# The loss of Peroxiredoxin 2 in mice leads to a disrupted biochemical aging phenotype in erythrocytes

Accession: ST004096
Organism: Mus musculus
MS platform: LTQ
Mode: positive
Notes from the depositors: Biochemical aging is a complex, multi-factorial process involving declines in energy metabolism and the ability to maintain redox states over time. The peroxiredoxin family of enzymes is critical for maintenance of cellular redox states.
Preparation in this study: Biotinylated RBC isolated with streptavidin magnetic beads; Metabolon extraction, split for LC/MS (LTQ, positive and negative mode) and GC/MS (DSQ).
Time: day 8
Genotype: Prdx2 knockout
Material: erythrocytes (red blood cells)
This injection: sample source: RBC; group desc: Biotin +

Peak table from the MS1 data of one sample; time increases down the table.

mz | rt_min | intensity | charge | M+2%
958.3 | 5.94 | 1.2e4 | - | -
955.7 | 5.94 | 2.0e4 | - | -
947.6 | 5.94 | 1.2e4 | - | -
859.4 | 5.94 | 1.1e4 | - | -
816.9 | 5.95 | 5.0e4 | - | -
281.2 | 5.95 | 1.1e4 | - | -
342.4 | 5.95 | 1.1e4 | - | -
222.3 | 5.95 | 1.0e4 | - | -
816.2 | 5.96 | 6.0e4 | - | -
336.9 | 5.96 | 3.3e4 | - | -
307.1 | 5.96 | 2.6e4 | - | -
172.3 | 5.96 | 2.2e4 | - | -
738.5 | 5.96 | 1.9e4 | - | -
772.6 | 5.96 | 1.9e4 | - | -
774.1 | 5.96 | 1.4e4 | - | -
315.2 | 5.96 | 1.3e4 | - | -
740.5 | 5.96 | 1.2e4 | - | -
434.2 | 5.96 | 1.1e4 | - | -
194.9 | 5.97 | 4.6e4 | - | -
775.3 | 5.97 | 1.5e4 | - | -
237.1 | 5.97 | 1.4e4 | - | -
663.6 | 5.97 | 1.1e4 | - | -
241.2 | 5.97 | 1.1e4 | - | -
335.4 | 5.97 | 1.0e4 | - | -
338.3 | 5.98 | 8.0e4 | 1 | -
441.5 | 5.98 | 2.2e4 | - | -
874.4 | 5.98 | 1.8e4 | - | -
778.7 | 5.98 | 1.7e4 | - | -
243.3 | 5.98 | 1.3e4 | - | -
230.2 | 5.98 | 1.3e4 | - | -
731.6 | 5.98 | 8.6e4 | - | -
427.9 | 5.98 | 2.4e4 | - | -
405.4 | 5.98 | 1.7e4 | - | -
620.6 | 5.99 | 6.7e4 | - | -
838.7 | 5.99 | 5.7e4 | - | -
496.9 | 5.99 | 4.8e4 | - | -
467.9 | 5.99 | 4.8e4 | - | -
427.1 | 5.99 | 4.3e4 | - | -
800.0 | 5.99 | 4.0e4 | - | -
510.2 | 5.99 | 2.7e4 | - | -
271.2 | 5.99 | 1.8e4 | - | -
625.7 | 6.00 | 8.6e4 | - | -
832.4 | 6.00 | 7.4e4 | - | -
399.3 | 6.00 | 5.7e4 | - | -
840.4 | 6.00 | 4.7e4 | - | -
865.2 | 6.00 | 1.6e4 | - | -
771.4 | 6.00 | 1.5e4 | - | -
799.4 | 6.00 | 8.6e4 | - | -
818.4 | 6.00 | 6.5e4 | - | -
523.9 | 6.00 | 4.7e4 | 1 | -
624.8 | 6.00 | 3.7e4 | - | -
844.3 | 6.00 | 3.3e4 | - | -
986.4 | 6.00 | 2.9e4 | - | -
619.3 | 6.00 | 2.3e4 | - | -
881.3 | 6.00 | 1.8e4 | - | -
793.4 | 6.01 | 8.2e4 | - | -
841.3 | 6.01 | 6.1e4 | - | -
745.5 | 6.01 | 3.5e4 | - | -
728.5 | 6.01 | 2.8e4 | - | -
566.3 | 6.01 | 2.5e4 | - | -
734.9 | 6.01 | 2.3e4 | - | -
792.4 | 6.02 | 8.1e4 | - | -
817.4 | 6.02 | 7.4e4 | - | -
823.8 | 6.02 | 7.2e4 | - | -
717.4 | 6.02 | 6.2e4 | 1 | -
836.4 | 6.02 | 5.8e4 | - | -
798.5 | 6.02 | 5.0e4 | - | -
468.2 | 6.02 | 4.7e4 | - | -
848.3 | 6.02 | 4.0e4 | - | -
859.8 | 6.02 | 2.8e4 | - | -
847.2 | 6.02 | 2.6e4 | - | -
460.2 | 6.02 | 1.3e4 | - | -
766.6 | 6.03 | 5.3e4 | - | -
873.4 | 6.03 | 4.7e4 | - | -
730.5 | 6.03 | 3.7e4 | - | -
414.2 | 6.03 | 3.0e4 | - | -
591.7 | 6.03 | 2.9e4 | - | -
604.6 | 6.03 | 2.3e4 | - | -
679.5 | 6.03 | 1.5e4 | - | -
508.8 | 6.03 | 1.1e4 | - | -
819.1 | 6.03 | 6.0e4 | - | -
528.4 | 6.03 | 5.3e4 | 1 | -
440.2 | 6.03 | 4.8e4 | - | -
834.3 | 6.03 | 3.8e4 | - | -
479.4 | 6.03 | 3.7e4 | - | -
530.7 | 6.03 | 2.5e4 | - | -
388.1 | 6.03 | 2.4e4 | - | -
589.4 | 6.03 | 2.3e4 | - | -
526.4 | 6.03 | 1.6e4 | - | -
633.2 | 6.03 | 1.5e4 | - | -
735.7 | 6.03 | 1.5e4 | - | -
835.2 | 6.04 | 6.4e4 | - | -
433.4 | 6.04 | 4.9e4 | - | -
896.0 | 6.04 | 1.6e4 | - | -
721.3 | 6.04 | 1.2e4 | - | -
616.4 | 6.04 | 1.2e4 | - | -
512.3 | 6.05 | 6.6e4 | 1 | 21
130.2 | 6.05 | 6.2e4 | - | -
364.5 | 6.05 | 4.5e4 | - | -
757.6 | 6.05 | 4.1e4 | - | -
